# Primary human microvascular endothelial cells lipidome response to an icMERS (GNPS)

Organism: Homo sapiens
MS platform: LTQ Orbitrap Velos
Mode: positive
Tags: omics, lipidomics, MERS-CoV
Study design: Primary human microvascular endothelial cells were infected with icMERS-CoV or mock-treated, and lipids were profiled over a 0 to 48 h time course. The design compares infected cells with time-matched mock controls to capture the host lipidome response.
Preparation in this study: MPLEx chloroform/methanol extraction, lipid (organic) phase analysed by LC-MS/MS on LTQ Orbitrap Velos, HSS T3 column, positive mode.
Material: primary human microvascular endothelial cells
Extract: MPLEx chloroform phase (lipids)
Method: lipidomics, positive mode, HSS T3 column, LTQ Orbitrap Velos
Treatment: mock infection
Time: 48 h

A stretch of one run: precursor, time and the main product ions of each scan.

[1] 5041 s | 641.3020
624.2236  100,
267.1953  37,
339.9504  14,
622.8542  8,
581.4428  4,
353.4151  4,
283.3073  4,
503.3175  4,
312.3311  4,
621.8345  3,
352.6852  3,
524.5887  3,
595.5275  2,
553.8317  2,
556.4225  2

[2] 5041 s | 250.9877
241.9875  100,
250.9877  61,
223.9769  23,
176.0529  3

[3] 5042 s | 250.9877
233.2116  100,
191.1443  47,
175.1318  20,
193.1382  16,
222.1589  11,
209.1543  9,
205.2251  9,
187.2319  8,
124.1518  7,
164.1059  6,
155.1477  6,
208.1621  5,
178.9113  5,
223.0926  5,
189.8410  5,
195.2517  5,
122.0769  4,
218.1479  4,
181.0829  3,
108.0566  3,
123.0352  3,
166.1592  3

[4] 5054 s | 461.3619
289.1603  100,
303.1021  99,
141.0880  94,
155.1455  61,
99.0971  56,
307.1691  48,
85.1061  41,
321.2268  40,
149.0134  10,
113.1525  7,
166.9702  4,
443.3535  3,
403.2736  2,
153.9189  2

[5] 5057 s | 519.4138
502.2472  100,
501.3040  85,
461.4849  68,
513.4167  60,
319.2460  51,
503.0309  45,
475.7819  38,
460.3641  37,
435.0616  37,
407.1076  36,
427.5040  31,
463.3800  30,
434.1686  29,
183.0897  27,
361.1167  26,
253.1776  25,
339.2953  24,
257.2633  24,
157.1247  23,
459.5207  21,
457.3490  21,
446.4890  21

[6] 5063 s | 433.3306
275.0641  100,
289.1435  89,
141.0987  84,
127.0906  65,
85.0897  46,
293.2045  29,
149.0545  27,
307.1524  20,
321.0537  7,
374.8305  6,
416.3422  4,
322.9176  4,
373.0750  4,
415.4065  3,
425.2333  3,
287.1365  3,
154.1310  2

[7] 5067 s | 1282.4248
1282.4274  100,
1029.3193  57,
1030.9620  48,
1264.5063  39,
894.5850  25,
1265.4124  25,
1211.1434  19,
1030.0538  15,
1150.3759  15,
328.0629  14,
787.0855  14,
881.4016  13,
962.6169  12,
1071.0271  11,
785.9733  10,
755.4520  9,
341.3909  8,
1257.4192  7,
824.8195  6,
533.3536  5,
529.6349  3

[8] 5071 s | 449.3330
141.0883  100,
291.1226  93,
290.1655  79,
142.0983  71,
309.3064  40,
99.1218  34,
308.2336  26,
289.2645  22,
143.1426  18,
86.1155  12,
307.2545  11,
150.0778  9,
149.0932  8,
431.3701  7,
391.2303  6,
393.2054  4,
432.3131  4,
327.2413  4,
421.2881  3,
432.9558  3,
313.2255  3,
151.0245  3

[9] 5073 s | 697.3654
323.2933  100,
680.4764  55,
679.7713  29,
311.3071  23,
678.7310  20,
305.3265  19,
340.0078  17,
688.8518  14,
580.9604  8,
638.5530  7,
637.6128  7,
550.5826  7,
471.1345  6,
661.4609  6,
573.9954  6,
235.1987  5,
367.2927  5,
369.3690  5,
312.2635  5,
328.1577  4,
489.4376  4,
676.0064  4

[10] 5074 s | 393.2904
376.2769  100,
281.2667  44,
149.0241  42,
375.3936  41,
280.2866  32,
150.1076  31,
151.0922  25,
113.0512  18,
262.1939  12,
335.2578  9,
351.3046  8,
337.2900  6,
358.2277  6,
349.3604  5,
168.0775  5,
291.2192  5,
377.0263  4,
348.2914  4,
350.2918  4,
301.1770  4,
359.2404  4,
279.2966  3

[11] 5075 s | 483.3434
465.4872  100,
466.5245  62,
423.3177  57,
467.2241  49,
329.3649  32,
227.0316  26,
399.3307  21,
343.2866  18,
351.2674  18,
171.0352  16,
341.3370  16,
424.2694  15,
455.5289  15,
425.3488  15,
251.1964  14,
347.7379  14,
301.3036  14,
220.0446  13,
124.9684  12,
282.1868  12,
441.2187  11,
438.7336  11

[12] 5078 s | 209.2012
149.0060  100,
191.0580  79,
166.9894  52,
139.0939  9,
189.8839  2

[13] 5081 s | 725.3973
627.7561  100,
666.5883  88,
707.9395  86,
706.9387  83,
364.2921  68,
339.9251  61,
608.8337  54,
667.6511  38,
708.6039  38,
365.2556  36,
362.1359  23,
605.6984  23,
717.7606  19,
427.4234  15,
507.5165  14,
640.0944  14,
439.1146  13,
607.4464  13,
558.4134  12,
695.6567  12,
603.5278  12,
581.4087  12

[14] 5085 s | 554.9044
537.8272  100,
536.6420  18,
470.3802  6,
495.0717  4,
297.2250  4,
538.4783  3,
497.4640  2,
298.3211  2

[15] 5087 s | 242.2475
184.2203  100,
182.1143  74,
143.1057  35,
183.0284  21,
225.2543  20,
200.0812  7,
86.0367  6,
201.1680  4,
180.1539  3,
197.1426  3

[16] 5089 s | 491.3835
473.4550  100,
482.8462  61,
483.5101  30,
435.1756  29,
433.3666  24,
464.5076  24,
379.2262  24,
474.2823  20,
405.9555  13,
455.3741  12,
417.3708  9,
194.2085  9,
125.0919  9,
386.3832  8,
291.1543  7,
421.3980  7,
420.0025  7,
351.2828  7,
478.0202  6,
277.1686  6,
279.2955  6,
295.1443  5

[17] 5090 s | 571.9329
563.1960  100,
554.5783  93,
555.4235  44,
553.5118  41,
356.2990  33,
431.3116  32,
436.1460  26,
563.9430  25,
383.3763  24,
350.3472  22,
291.0143  21,
514.3775  21,
270.2852  20,
486.2735  20,
355.2883  19,
372.3041  17,
515.3529  16,
439.3745  16,
432.1098  16,
221.1555  14,
283.1219  14,
513.2803  14

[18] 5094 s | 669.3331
652.1431  100,
295.3146  91,
339.9839  50,
277.2047  23,
550.7997  14,
650.8336  12,
552.5868  11,
609.6550  10,
436.1768  9,
311.2016  8,
649.9031  7,
611.3661  7,
534.8547  6,
413.4352  5,
553.4673  4,
566.7487  4,
181.1054  4,
524.4942  4,
606.5872  3,
286.2811  3,
584.5469  3,
549.1229  3

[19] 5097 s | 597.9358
580.5096  100,
581.5008  87,
537.6953  59,
579.5457  52,
540.4429  41,
538.3845  41,
447.2688  32,
562.4105  31,
292.2253  27,
510.3176  24,
525.4151  23,
385.3331  23,
298.8997  21,
405.4280  20,
535.4004  20,
328.8525  18,
544.7093  15,
563.7140  15,
310.3785  15,
352.2597  15,
356.1977  14,
459.3384  14

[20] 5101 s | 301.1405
240.2667  100,
283.1411  99,
241.0015  79,
245.1759  46,
187.1603  28,
217.1516  28,
171.0381  18,
273.1440  18,
189.1028  17,
269.1453  16,
199.2205  12,
123.1192  11,
270.2049  11,
243.2065  10,
203.1541  9,
265.0095  8,
227.1298  7,
163.1904  7

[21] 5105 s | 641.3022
624.2256  100,
267.3299  37,
340.0490  28,
622.7112  8,
555.4314  5,
511.2210  4,
440.5371  3,
283.2871  3,
585.4595  3,
581.4756  3,
137.0171  3,
536.7774  2,
313.2898  2,
603.5685  2,
599.2592  2,
556.2595  2,
375.4044  2

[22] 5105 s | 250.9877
241.9874  100,
250.9876  67,
223.9768  22,
176.0533  2

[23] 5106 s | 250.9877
233.1902  100,
191.0849  69,
175.1652  30,
215.2665  26,
149.1413  18,
191.9881  17,
234.2443  14,
123.1364  14,
216.0149  13,
193.2060  12,
208.0698  9,
176.2017  9,
204.2050  8,
155.1694  8,
136.0037  7,
209.0575  6,
218.0524  6,
195.1837  5,
165.9843  5,
232.1035  4,
134.1044  4,
81.0855  2

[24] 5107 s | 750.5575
732.8461  100,
390.2473  78,
472.3557  24,
364.3294  23,
495.2544  20,
361.3005  19,
665.4227  19,
715.9760  18,
479.3901  17,
692.8899  16,
507.5067  16,
614.5860  14,
687.6780  12,
691.1607  12,
707.7240  12,
666.5231  11,
663.3173  11,
469.3459  10,
292.2117  10,
626.6070  9,
607.8011  9,
593.8590  9

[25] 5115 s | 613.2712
596.2034  100,
239.2833  22,
358.1640  13,
340.0845  12,
553.4055  10,
357.1793  9,
356.1347  9,
604.7922  8,
528.4418  8,
594.8738  7,
579.8337  7,
526.0922  6,
539.4332  6,
451.9366  5,
550.3026  5,
429.1652  4,
555.3416  4,
377.2513  4,
223.0943  4,
355.0649  3,
359.2258  3,
469.2737  3

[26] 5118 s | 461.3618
289.0680  100,
141.1363  80,
303.1493  80,
155.2019  60,
307.1508  45,
99.1208  39,
85.1004  38,
321.1696  36,
113.1276  11,
149.0060  11,
443.3178  3,
301.6926  3,
97.1153  3,
403.2681  3,
167.0376  2

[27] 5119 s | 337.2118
319.3762  100,
251.9639  33,
320.3396  29,
123.1478  26,
277.1320  18,
301.1480  18,
137.0780  15,
277.8573  15,
179.1262  15,
264.1625  13,
245.2596  10,
282.3317  10,
156.1760  7,
110.9903  7,
325.2855  6,
274.3281  5,
225.1599  4,
295.2226  3

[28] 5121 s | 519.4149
461.2304  100,
501.5591  97,
502.5902  49,
492.5457  31,
407.1580  23,
252.9942  20,
434.9149  19,
379.4285  19,
168.0980  17,
235.2965  17,
445.4097  17,
459.2531  16,
477.4331  15,
272.9175  14,
503.4036  14,
305.3097  14,
406.2177  13,
280.1174  13,
436.7508  13,
483.2154  12,
299.0236  12,
439.2655  12

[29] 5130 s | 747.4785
469.3249  100,
301.2087  18,
606.6610  4,
730.6583  3,
648.8615  2,
729.0479  2,
687.1610  2,
273.7538  2,
184.1389  2

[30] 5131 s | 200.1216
182.1379  100,
183.1591  61,
140.0690  41,
154.1685  31,
159.0829  29,
126.1617  21,
103.1178  21,
70.9171  20,
112.0943  18,
160.0629  15,
155.1090  13,
158.1711  8,
167.1897  7,
81.0257  6,
57.0786  3
